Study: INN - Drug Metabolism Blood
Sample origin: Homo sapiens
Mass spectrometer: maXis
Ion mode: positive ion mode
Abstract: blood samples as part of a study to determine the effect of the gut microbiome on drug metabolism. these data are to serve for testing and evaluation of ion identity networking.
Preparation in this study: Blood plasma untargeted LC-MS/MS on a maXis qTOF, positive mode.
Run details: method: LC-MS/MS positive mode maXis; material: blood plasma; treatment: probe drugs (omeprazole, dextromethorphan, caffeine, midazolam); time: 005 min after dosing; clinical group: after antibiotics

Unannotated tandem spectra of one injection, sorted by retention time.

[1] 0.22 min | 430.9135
Peak m/z	rel. int.
90.9763	0.17
98.9169	0.11
158.9657	0.46
173.0267	0.04
177.0226	0.04
216.9253	0.11
226.9540	1.00
240.9708	0.09
302.8311	0.04
304.8976	0.06
308.9546	0.04
366.9899	0.04
383.9339	0.04

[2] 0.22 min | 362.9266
Peak m/z	rel. int.
90.9766	0.33
98.9174	0.15
104.9936	0.21
125.0189	0.17
158.9668	0.75
164.9377	0.09
172.9836	0.14
180.0781	0.08
184.0939	0.44
218.9369	0.11
225.0345	0.15
226.9537	1.00
240.9670	0.24
294.8745	0.12

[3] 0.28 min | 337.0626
Peak m/z	rel. int.
96.9233	0.02
132.0051	0.02
160.0359	0.02
175.0454	0.02
178.0130	0.03
203.0781	0.05
204.0252	0.13
221.0883	0.02
233.0521	0.06
247.0670	0.02
261.0484	0.02
279.0537	0.07
317.0567	0.04
337.0632	1.00

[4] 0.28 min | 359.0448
Peak m/z	rel. int.
130.9925	0.03
145.0070	0.03
204.0264	0.07
226.0081	0.03
257.0413	0.03
269.0493	0.31
283.0288	0.03
287.0579	0.03
301.0409	0.11
314.0291	0.05
315.0526	0.04
335.0075	0.04
339.0335	0.06
359.0449	1.00

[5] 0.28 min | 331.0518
Peak m/z	rel. int.
179.0522	0.08
181.0623	0.08
192.0271	0.08
199.0833	0.11
212.0290	0.08
220.0273	0.08
225.0631	0.11
243.0688	0.17
258.9614	0.08
263.0540	0.11
266.0830	0.08
287.0734	0.09
305.0670	0.23
331.0536	1.00

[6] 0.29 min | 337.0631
Peak m/z	rel. int.
132.0051	0.03
146.0213	0.02
175.0436	0.02
178.0102	0.02
203.0762	0.06
204.0248	0.07
205.0271	0.01
217.0571	0.03
233.0532	0.04
247.0653	0.02
261.0424	0.02
279.0572	0.15
317.0587	0.02
337.0637	1.00

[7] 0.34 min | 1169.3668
Peak m/z	rel. int.
293.0996	1.00
294.1016	0.12
585.1895	0.16

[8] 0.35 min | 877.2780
Peak m/z	rel. int.
160.0612	0.12
293.0994	1.00
294.1042	0.12

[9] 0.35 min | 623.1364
Peak m/z	rel. int.
248.9204	0.05
287.0558	0.13
289.9468	0.09
305.0667	0.09
331.0468	1.00
331.9565	0.05
332.0498	0.12
349.0544	0.09
393.9624	0.04
477.9954	0.05
540.0048	0.37
558.0187	0.11
623.1356	0.42

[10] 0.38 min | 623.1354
Peak m/z	rel. int.
247.9357	0.06
287.0552	0.24
287.9472	0.07
305.0651	0.09
331.0461	1.00
332.0516	0.14
349.0613	0.19
393.9794	0.08
415.9774	0.09
475.9933	0.10
477.9905	0.17
540.0034	0.34
558.0128	0.17
623.1335	0.59

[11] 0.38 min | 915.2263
Peak m/z	rel. int.
269.0473	0.06
293.1021	0.12
315.0844	0.07
331.0492	0.51
332.0469	0.09
337.0632	0.07
349.0548	0.09
623.1350	1.00
624.1372	0.19
625.1547	0.06

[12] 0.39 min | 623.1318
Peak m/z	rel. int.
274.9347	0.08
287.0544	0.20
289.9406	0.13
331.0450	1.00
331.9528	0.08
332.0508	0.09
349.0602	0.14
393.9709	0.11
413.9843	0.09
475.9980	0.15
477.9874	0.16
540.0050	0.43
558.0146	0.11
623.1343	0.42

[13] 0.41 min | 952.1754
Peak m/z	rel. int.
160.0567	0.05
293.0969	0.43
294.0843	0.04
315.0828	1.00
316.0811	0.14
454.4200	0.06
630.9149	0.05
660.0931	0.22
661.0784	0.68
662.0725	0.12
663.0930	0.05
667.1187	0.08
706.0662	0.06
721.0930	0.04

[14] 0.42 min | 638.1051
Peak m/z	rel. int.
132.0621	0.05
160.0619	0.20
161.0584	0.06
293.1001	1.00
294.1016	0.15

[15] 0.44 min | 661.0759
Peak m/z	rel. int.
209.9750	0.05
211.0470	0.05
315.0828	1.00
316.0772	0.09
317.0537	0.05
318.1126	0.04
367.0283	0.05
399.0467	0.08
405.0219	0.05
493.9483	0.05
500.0575	0.06
515.0626	0.04
622.0220	0.07
658.3956	0.05

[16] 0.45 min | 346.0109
Peak m/z	rel. int.
100.9571	0.12
112.1005	0.25
141.9595	0.08
151.9803	0.10
154.0205	0.09
174.0067	0.10
204.0273	0.10
212.0262	0.16
229.9999	0.14
258.0301	0.14
302.0207	1.00
330.0207	0.11
344.1905	0.09
346.0121	0.39

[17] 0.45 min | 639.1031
Peak m/z	rel. int.
132.0658	0.06
160.0619	0.44
247.1002	0.04
249.1024	0.04
293.0986	1.00
294.1027	0.11
331.0478	0.04
349.0233	0.08

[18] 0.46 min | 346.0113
Peak m/z	rel. int.
112.1014	0.38
117.9563	0.11
130.9686	0.10
157.0074	0.21
160.9745	0.10
174.0094	0.12
186.0457	0.10
204.0207	0.10
229.9964	0.16
258.0326	0.32
300.0252	0.12
302.0177	1.00
307.2526	0.11
346.0130	0.32

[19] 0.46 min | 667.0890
Peak m/z	rel. int.
270.9872	0.08
293.1006	0.09
294.1078	0.08
315.0818	0.12
316.0815	0.11
329.9547	0.09
375.0109	0.20
391.9768	0.09
443.0786	0.08
477.9760	0.10
622.0291	1.00
623.0314	0.35
665.0974	0.14
667.0938	0.31

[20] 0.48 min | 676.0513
Peak m/z	rel. int.
271.0823	0.09
315.0819	0.29
331.0431	0.10
337.0653	0.14
385.0324	0.11
437.3283	0.11
443.0174	0.12
443.0554	0.10
523.0374	0.10
544.0820	0.14
557.0675	0.12
673.1178	0.11
674.1263	0.12
676.0447	1.00

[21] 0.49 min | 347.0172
Peak m/z	rel. int.
112.1012	0.09
115.9785	0.07
129.9569	0.10
174.0140	0.08
186.0455	0.08
187.9652	0.08
198.0090	0.07
229.9967	0.08
243.0096	0.07
245.0063	0.08
258.0330	0.08
261.0172	0.08
302.0206	1.00
347.0145	0.21

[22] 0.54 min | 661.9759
Peak m/z	rel. int.
315.0805	1.00
375.0073	0.07
417.9946	0.05
465.9630	0.05
511.8842	0.11
529.0567	0.09
560.9919	0.10
622.0358	0.36
623.0430	0.05
659.0945	0.10
659.9894	0.18

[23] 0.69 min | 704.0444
Peak m/z	rel. int.
143.0556	0.06
244.8845	0.08
401.0088	0.09
487.9716	0.06
493.0086	0.10
502.9369	0.08
573.9607	0.07
578.6999	0.07
614.8944	0.06
628.7158	0.10
644.0110	1.00
645.0117	0.09
682.8741	0.08
698.4963	0.11

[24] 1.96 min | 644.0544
Peak m/z	rel. int.
135.0057	0.40
185.9862	0.62
220.9433	1.00
450.9452	0.43
498.8911	0.40
522.9421	0.67
554.9341	0.57
557.6763	0.33
560.8165	0.34
596.9124	0.36
617.9801	0.29

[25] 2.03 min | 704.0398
Peak m/z	rel. int.
80.9450	0.06
330.9785	0.05
416.9578	0.05
607.7542	0.06
622.8940	0.06
644.0056	1.00
645.0233	0.18
646.7079	0.11

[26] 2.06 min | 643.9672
Peak m/z	rel. int.
226.8760	0.46
351.9444	0.71
374.8677	0.95
428.8592	0.85
449.1435	0.85
477.5269	1.00
496.8264	0.93
518.9435	0.39
560.1158	0.39

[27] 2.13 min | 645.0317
Peak m/z	rel. int.
256.8215	1.00
309.1006	0.63
344.9438	0.76
444.9050	0.68
454.7914	0.74
457.9646	0.58
520.7155	0.71
556.9576	0.58
561.0981	0.71
561.8904	0.92

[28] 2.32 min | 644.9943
Peak m/z	rel. int.
314.7853	0.28
372.9764	0.33
480.8566	0.37
492.8924	0.33
526.7573	0.32
536.9059	0.38
541.4042	0.37
545.8462	0.57
559.1757	0.58
564.0333	0.62
565.1244	0.33
568.9684	0.45
570.7247	0.62
645.0013	1.00

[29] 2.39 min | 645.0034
Peak m/z	rel. int.
132.0685	0.57
334.8971	0.48
388.1586	0.40
413.0755	0.52
418.0070	0.51
428.1121	0.44
478.7866	0.44
538.0671	0.48
572.4146	0.51
581.9579	0.37
606.8599	0.37
613.2613	0.75
621.1532	0.38
645.0086	1.00

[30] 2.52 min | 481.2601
Peak m/z	rel. int.
232.9827	0.10
288.9198	0.06
313.2081	0.07
346.9843	0.09
366.8936	0.10
373.1570	0.10
387.9013	0.06
388.0039	0.06
394.8466	0.06
406.9045	0.07
426.8693	0.06
435.2650	0.06
460.9816	0.06
481.2641	1.00
